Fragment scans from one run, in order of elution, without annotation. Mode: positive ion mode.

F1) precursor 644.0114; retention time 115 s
395.968 <4> / 435.982 <5> / 519.993 <5> / 539.995 <5> / 582.038 <5> / 602.019 <53> / 603.029 <7> / 617.963 <7> / 622.026 <13> / 644.012 <100>

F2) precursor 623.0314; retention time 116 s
393.963 <20> / 413.970 <11> / 415.966 <11> / 455.982 <17> / 475.989 <18> / 477.985 <32> / 540.004 <87> / 541.006 <11> / 558.015 <30> / 623.032 <100>

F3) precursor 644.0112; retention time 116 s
288.911 <3> / 434.840 <3> / 519.994 <5> / 562.037 <3> / 581.997 <3> / 602.022 <40> / 603.024 <5> / 617.963 <4> / 637.974 <5> / 644.011 <100>

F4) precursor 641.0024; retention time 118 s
307.983 <7> / 354.876 <6> / 582.011 <8> / 594.768 <7> / 602.026 <100> / 603.028 <12> / 622.024 <8> / 623.028 <6> / 637.967 <9> / 641.000 <8>

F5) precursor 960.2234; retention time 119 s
339.183 <61> / 340.187 <9> / 341.200 <16> / 342.203 <5> / 343.213 <6> / 357.193 <7> / 622.024 <7> / 644.012 <100> / 645.017 <19> / 646.007 <4>

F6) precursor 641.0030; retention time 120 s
455.970 <10> / 540.013 <17> / 582.015 <17> / 602.027 <100> / 603.023 <29> / 622.020 <15> / 641.000 <17>

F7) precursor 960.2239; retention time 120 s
339.184 <59> / 340.188 <17> / 341.198 <31> / 342.203 <8> / 343.213 <4> / 357.196 <17> / 358.191 <4> / 622.026 <4> / 644.012 <100> / 645.010 <11>

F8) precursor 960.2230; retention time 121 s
226.935 <5> / 337.113 <6> / 339.182 <71> / 340.187 <19> / 341.201 <48> / 357.200 <12> / 622.042 <7> / 644.014 <100> / 645.014 <13> / 646.016 <9>

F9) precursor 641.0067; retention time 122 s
446.142 <8> / 562.007 <8> / 602.015 <100> / 603.027 <18> / 622.030 <15> / 637.984 <9>

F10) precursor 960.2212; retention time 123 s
339.184 <70> / 340.182 <15> / 341.199 <37> / 342.200 <5> / 343.219 <6> / 357.193 <18> / 622.030 <8> / 644.010 <100> / 645.012 <28> / 646.002 <6>

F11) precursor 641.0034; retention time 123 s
455.987 <13> / 538.002 <12> / 538.929 <10> / 549.928 <10> / 582.025 <15> / 602.021 <100> / 603.027 <25> / 622.024 <25> / 641.000 <15>

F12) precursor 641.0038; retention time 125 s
158.936 <8> / 582.008 <11> / 602.026 <100> / 603.023 <10> / 605.019 <8> / 622.027 <16> / 637.969 <8> / 640.996 <21>

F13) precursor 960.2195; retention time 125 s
339.182 <52> / 340.186 <9> / 341.201 <21> / 342.201 <4> / 357.195 <7> / 358.199 <3> / 622.026 <5> / 644.009 <100> / 645.016 <14>

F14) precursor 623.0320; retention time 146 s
331.943 <10> / 393.963 <20> / 413.971 <12> / 415.966 <11> / 455.982 <16> / 475.989 <18> / 477.985 <35> / 540.004 <86> / 558.014 <28> / 623.032 <100>

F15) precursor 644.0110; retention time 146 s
158.939 <4> / 309.888 <4> / 455.974 <4> / 518.000 <5> / 562.019 <4> / 582.026 <6> / 602.027 <40> / 603.022 <6> / 622.030 <7> / 644.010 <100>

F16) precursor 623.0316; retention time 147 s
393.962 <20> / 413.971 <12> / 415.966 <11> / 455.983 <16> / 475.989 <20> / 477.985 <31> / 540.004 <81> / 541.007 <10> / 558.014 <28> / 623.032 <100>

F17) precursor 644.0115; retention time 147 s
444.844 <6> / 562.025 <8> / 582.026 <11> / 602.024 <39> / 603.032 <8> / 622.021 <6> / 644.010 <100>

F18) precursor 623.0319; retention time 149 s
331.943 <10> / 393.963 <19> / 413.970 <12> / 415.967 <11> / 455.983 <17> / 475.990 <19> / 477.985 <34> / 540.004 <82> / 558.015 <29> / 623.032 <100>

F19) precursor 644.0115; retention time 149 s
318.976 <5> / 455.982 <5> / 518.003 <9> / 582.014 <7> / 602.021 <48> / 603.029 <7> / 604.040 <6> / 622.038 <13> / 623.040 <6> / 644.009 <100>

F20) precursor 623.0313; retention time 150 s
393.962 <18> / 413.971 <11> / 415.965 <11> / 455.981 <17> / 475.990 <19> / 477.985 <32> / 540.004 <86> / 541.006 <10> / 558.016 <28> / 623.031 <100>

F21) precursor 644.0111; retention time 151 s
366.846 <4> / 540.007 <10> / 546.818 <4> / 582.007 <10> / 602.023 <34> / 603.014 <6> / 622.036 <15> / 623.035 <5> / 639.965 <5> / 644.007 <100>

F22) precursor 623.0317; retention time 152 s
331.943 <10> / 393.963 <18> / 413.971 <13> / 415.966 <11> / 455.983 <18> / 475.989 <20> / 477.985 <30> / 540.004 <81> / 558.016 <27> / 623.032 <100>

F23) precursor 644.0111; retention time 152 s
509.091 <6> / 534.842 <6> / 540.003 <6> / 542.004 <6> / 562.011 <6> / 602.022 <42> / 603.024 <8> / 622.026 <14> / 640.999 <7> / 644.011 <100>

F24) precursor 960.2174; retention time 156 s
339.186 <61> / 340.186 <18> / 341.197 <25> / 342.203 <5> / 343.206 <5> / 357.196 <18> / 622.027 <6> / 623.027 <5> / 644.010 <100> / 645.012 <18>

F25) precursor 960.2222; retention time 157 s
339.181 <62> / 340.186 <9> / 341.195 <23> / 343.175 <4> / 343.213 <7> / 345.197 <5> / 357.193 <13> / 622.022 <7> / 644.008 <100> / 645.013 <18>

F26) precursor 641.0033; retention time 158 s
293.122 <12> / 582.009 <14> / 602.022 <100> / 603.026 <25> / 622.030 <16> / 641.002 <17>

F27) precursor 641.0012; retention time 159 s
304.908 <15> / 317.984 <14> / 436.926 <11> / 438.902 <11> / 538.011 <11> / 602.021 <100> / 603.023 <34> / 622.026 <16> / 641.008 <13>

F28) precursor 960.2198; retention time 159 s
243.092 <4> / 339.183 <63> / 340.189 <15> / 341.196 <37> / 342.208 <8> / 357.196 <8> / 420.183 <5> / 644.010 <100> / 645.011 <10> / 722.039 <5>

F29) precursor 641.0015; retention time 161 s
488.967 <7> / 540.007 <11> / 602.021 <100> / 603.013 <12> / 622.023 <11> / 632.008 <7>

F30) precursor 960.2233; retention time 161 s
337.160 <6> / 339.183 <95> / 340.187 <12> / 341.199 <23> / 342.203 <8> / 348.981 <6> / 357.197 <9> / 622.030 <8> / 644.008 <100> / 645.017 <11>

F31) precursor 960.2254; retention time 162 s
339.183 <54> / 340.189 <14> / 341.199 <19> / 342.199 <5> / 357.195 <10> / 358.197 <7> / 420.187 <5> / 644.011 <100> / 645.019 <17> / 646.013 <5>

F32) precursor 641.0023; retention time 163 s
288.907 <10> / 388.885 <9> / 562.005 <11> / 564.842 <9> / 602.017 <100> / 622.030 <18> / 641.003 <20>

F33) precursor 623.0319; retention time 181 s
331.942 <10> / 393.963 <20> / 413.970 <11> / 415.966 <11> / 455.982 <16> / 475.991 <17> / 477.985 <32> / 540.003 <92> / 558.016 <27> / 623.031 <100>

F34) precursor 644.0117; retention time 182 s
188.935 <5> / 327.222 <5> / 483.866 <6> / 561.997 <5> / 602.029 <27> / 622.037 <9> / 644.009 <100>

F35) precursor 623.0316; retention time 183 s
393.962 <20> / 413.971 <13> / 415.966 <11> / 455.981 <18> / 475.990 <21> / 477.985 <33> / 540.004 <90> / 541.005 <11> / 558.015 <29> / 623.032 <100>

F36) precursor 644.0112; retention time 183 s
339.198 <5> / 482.812 <5> / 511.893 <5> / 517.995 <5> / 519.006 <5> / 602.019 <26> / 603.021 <5> / 622.014 <5> / 640.865 <6> / 644.009 <100>

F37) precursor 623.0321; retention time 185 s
331.943 <10> / 393.963 <18> / 413.970 <11> / 415.966 <12> / 455.982 <15> / 475.990 <19> / 477.984 <32> / 540.004 <82> / 558.015 <25> / 623.031 <100>

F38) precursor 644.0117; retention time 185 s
304.897 <5> / 308.672 <4> / 517.991 <5> / 602.021 <23> / 603.030 <7> / 622.028 <8> / 644.011 <100>

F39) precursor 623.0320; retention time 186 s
393.963 <18> / 413.971 <12> / 415.967 <12> / 455.983 <18> / 475.989 <18> / 477.985 <32> / 540.004 <84> / 541.006 <10> / 558.015 <30> / 623.032 <100>

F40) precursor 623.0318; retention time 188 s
393.964 <17> / 413.970 <9> / 415.966 <10> / 455.982 <14> / 475.989 <18> / 477.985 <30> / 540.004 <76> / 541.007 <10> / 558.015 <27> / 623.031 <100>

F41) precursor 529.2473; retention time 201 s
150.066 <64> / 308.120 <40> / 309.118 <9> / 346.149 <10> / 391.168 <12> / 448.693 <10> / 449.203 <10> / 507.225 <13> / 507.736 <13> / 529.246 <100>

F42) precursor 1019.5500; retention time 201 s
150.066 <18> / 168.078 <19> / 243.095 <50> / 334.166 <72> / 352.176 <92> / 420.187 <100> / 421.187 <22> / 465.266 <83> / 466.268 <23> / 1001.543 <33>

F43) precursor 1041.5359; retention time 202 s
847.110 <5> / 951.407 <5> / 951.452 <8> / 952.465 <7> / 997.511 <6> / 1041.538 <100>

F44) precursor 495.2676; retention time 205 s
142.096 <36> / 150.067 <100> / 170.074 <49> / 170.094 <52> / 215.097 <23> / 268.114 <54> / 295.151 <19> / 384.709 <36> / 385.209 <21> / 437.232 <19>

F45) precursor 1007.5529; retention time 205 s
243.097 <14> / 308.148 <12> / 326.161 <13> / 420.185 <40> / 421.188 <14> / 439.249 <12> / 515.232 <100> / 515.733 <63> / 516.235 <21> / 524.233 <11>

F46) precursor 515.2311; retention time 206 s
150.066 <74> / 151.070 <8> / 308.116 <39> / 309.119 <8> / 456.690 <15> / 457.189 <8> / 493.218 <10> / 506.225 <19> / 506.729 <14> / 515.231 <100>

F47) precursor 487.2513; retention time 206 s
142.096 <35> / 150.066 <100> / 167.057 <18> / 170.074 <68> / 170.093 <40> / 215.099 <16> / 268.115 <56> / 295.153 <19> / 298.143 <15> / 437.235 <16>

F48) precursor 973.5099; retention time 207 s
150.066 <32> / 215.100 <29> / 243.096 <61> / 268.113 <11> / 295.152 <14> / 420.187 <100> / 421.186 <27> / 437.232 <17> / 503.227 <13> / 973.512 <14>

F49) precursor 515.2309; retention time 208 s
150.067 <75> / 151.070 <9> / 308.116 <43> / 332.130 <12> / 354.143 <9> / 434.681 <9> / 456.688 <15> / 493.216 <10> / 506.226 <21> / 515.231 <100>

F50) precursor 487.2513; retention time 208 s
142.097 <16> / 150.066 <100> / 167.055 <14> / 170.073 <42> / 170.094 <40> / 171.078 <18> / 215.101 <18> / 224.085 <18> / 268.114 <35> / 295.152 <16>

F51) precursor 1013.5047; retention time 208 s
168.079 <2> / 226.936 <4> / 243.096 <2> / 341.183 <2> / 443.199 <3> / 515.225 <3> / 515.736 <2> / 969.469 <2> / 995.505 <3> / 1013.504 <100>

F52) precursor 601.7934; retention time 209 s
140.081 <99> / 150.066 <66> / 168.079 <100> / 186.091 <21> / 215.100 <17> / 308.116 <16> / 334.164 <51> / 436.235 <22> / 481.203 <16> / 499.250 <19>

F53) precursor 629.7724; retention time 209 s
505.217 <100> / 505.720 <58> / 506.218 <22> / 506.720 <9> / 537.218 <23> / 537.716 <12> / 538.218 <6> / 597.774 <19> / 598.273 <10> / 629.773 <19>

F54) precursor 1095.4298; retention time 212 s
150.067 <10> / 209.111 <5> / 386.192 <21> / 576.301 <12> / 644.005 <7> / 1051.408 <6> / 1078.580 <6> / 1079.615 <6> / 1093.430 <79> / 1095.423 <100>

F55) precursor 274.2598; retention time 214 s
70.027 <3> / 88.044 <7> / 106.055 <13> / 140.891 <3> / 152.920 <3> / 156.865 <2> / 176.913 <2> / 188.899 <2> / 256.250 <17> / 274.260 <100>

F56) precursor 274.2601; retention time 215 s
84.925 <5> / 88.041 <10> / 102.061 <8> / 106.057 <8> / 158.904 <5> / 176.914 <4> / 212.929 <4> / 230.229 <4> / 256.249 <22> / 274.260 <100>

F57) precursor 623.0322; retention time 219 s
331.944 <11> / 393.964 <16> / 413.971 <10> / 415.967 <12> / 455.983 <17> / 475.989 <19> / 477.986 <32> / 540.004 <80> / 558.015 <27> / 623.032 <100>

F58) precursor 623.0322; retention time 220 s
331.943 <11> / 393.963 <18> / 413.971 <11> / 415.966 <11> / 455.982 <16> / 475.989 <18> / 477.986 <33> / 540.004 <84> / 558.015 <28> / 623.032 <100>

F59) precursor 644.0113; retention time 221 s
304.900 <14> / 327.193 <5> / 469.430 <5> / 485.316 <5> / 602.018 <20> / 644.010 <100>

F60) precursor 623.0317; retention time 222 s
393.962 <17> / 413.971 <12> / 415.965 <11> / 455.982 <16> / 475.990 <17> / 477.986 <29> / 540.004 <85> / 541.007 <10> / 558.016 <25> / 623.032 <100>

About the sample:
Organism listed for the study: Rivulariaceae
MS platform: maXis
Preparation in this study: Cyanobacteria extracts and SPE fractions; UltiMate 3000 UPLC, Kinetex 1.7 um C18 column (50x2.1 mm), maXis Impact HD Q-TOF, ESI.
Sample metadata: method: C18 reversed phase LC-MS/MS, maXis Q-TOF, ESI
Study: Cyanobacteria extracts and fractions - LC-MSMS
